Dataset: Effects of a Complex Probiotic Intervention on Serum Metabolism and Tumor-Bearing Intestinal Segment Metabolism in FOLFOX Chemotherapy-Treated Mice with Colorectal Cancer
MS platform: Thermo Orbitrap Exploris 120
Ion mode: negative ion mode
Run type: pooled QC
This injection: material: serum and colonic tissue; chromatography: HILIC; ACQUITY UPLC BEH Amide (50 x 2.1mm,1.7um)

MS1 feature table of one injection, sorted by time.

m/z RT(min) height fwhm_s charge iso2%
599.281 0.49 1.6e6 3 1 -
199.022 0.49 1.6e6 5 - -
177.040 0.49 1.5e6 6 - -
210.985 0.49 1.4e6 3 - -
135.029 0.49 1.4e6 5 - -
666.287 0.49 1.4e6 5 - -
257.027 0.49 1.3e6 3 - -
541.226 0.49 8.2e5 4 1 -
273.001 0.49 8.1e5 3 - -
673.281 0.49 8.0e5 3 1 -
644.936 0.49 7.4e5 3 - -
591.008 0.49 7.0e5 3 - -
840.955 0.49 6.7e5 3 - -
597.266 0.49 6.6e5 3 - -
239.016 0.49 6.2e5 3 - -
214.995 0.49 5.6e5 4 - -
330.996 0.49 5.6e5 3 - -
251.999 0.49 5.4e5 5 - -
194.990 0.49 5.1e5 3 - -
343.991 0.49 5.0e5 3 - -
501.947 0.49 4.2e5 4 - -
254.990 0.49 4.0e5 3 - -
937.525 0.49 3.7e5 5 - -
946.563 0.49 3.4e5 5 - -
818.972 0.49 3.3e5 3 - -
198.933 0.49 3.3e5 4 - -
262.983 0.49 3.1e5 3 - -
197.118 0.49 3.1e5 3 - -
385.001 0.49 2.9e5 3 - -
216.944 0.49 2.9e5 3 - -
208.064 0.49 2.1e5 3 - -
498.972 0.49 1.7e5 3 - -
201.996 0.51 8.3e5 5 - -
204.033 0.51 6.1e5 6 - -
334.209 0.51 5.8e5 7 - -
381.263 0.51 4.5e5 6 - -
217.970 0.51 3.9e5 4 - -
271.006 0.51 3.3e5 3 - -
159.965 0.51 3.0e5 4 - -
413.162 0.51 2.6e5 4 - -
159.102 0.51 2.4e5 5 - -
412.195 0.51 2.4e5 4 - -
103.035 0.51 2.3e5 17 - -
563.209 0.51 2.2e5 3 - -
279.028 0.51 2.1e5 5 - -
181.011 0.51 2.1e5 3 - -
79.957 0.52 1.9e6 45 - -
296.007 0.52 1.1e6 3 - -
538.082 0.52 9.7e5 3 - -
455.315 0.52 8.7e5 5 1 -
143.991 0.52 4.9e5 7 - -
168.102 0.52 4.6e5 3 - -
185.118 0.52 4.2e5 10 - -
485.973 0.52 2.5e5 4 - -
135.045 0.52 2.4e5 9 - -
532.301 0.52 2.2e5 5 - -
144.045 0.52 2.0e5 5 - -
174.055 0.53 8.6e5 3 - -
315.253 0.53 8.5e5 6 1 -
201.025 0.53 6.7e5 11 - -
111.947 0.53 5.9e5 46 - -
217.002 0.53 5.5e5 10 - -
970.561 0.53 5.4e5 9 - -
948.578 0.53 4.5e5 5 - -
904.562 0.53 4.3e5 3 - -
667.291 0.53 4.0e5 4 - -
142.025 0.53 3.5e5 10 - -
122.969 0.53 3.1e5 25 - -
114.055 0.53 2.3e5 13 - -
387.251 0.53 2.1e5 5 - -
191.038 0.53 1.9e5 3 - -
147.029 0.54 2.0e6 4 - -
187.133 0.54 8.9e5 5 - -
207.050 0.54 8.2e5 5 - -
496.271 0.54 6.9e5 6 - -
497.165 0.54 6.5e5 4 - -
381.031 0.54 4.9e5 5 - -
193.022 0.55 7.8e5 2 - -
475.199 0.55 5.2e5 7 - -
962.536 0.55 4.6e5 5 - -
391.211 0.55 4.0e5 5 - -
255.087 0.55 3.7e5 4 - -
440.227 0.55 3.7e5 7 - -
228.992 0.55 2.5e5 3 - -
156.066 0.55 2.1e5 4 - -
175.097 0.55 1.8e5 5 - -
416.228 0.56 1.5e6 3 1 -
918.591 0.56 1.1e6 3 - -
998.593 0.56 1.1e6 4 1 -
194.048 0.56 1.0e6 4 - -
241.071 0.56 1.0e6 3 - -
302.061 0.56 8.0e5 3 - -
982.598 0.56 4.4e5 3 1 -
132.074 0.56 4.2e5 16 - -
285.035 0.56 4.1e5 3 - -
249.076 0.56 4.1e5 5 - -
827.553 0.56 3.9e5 4 - -
380.251 0.56 3.8e5 6 - -
209.031 0.56 3.6e5 4 - -
964.555 0.56 3.5e5 7 - -
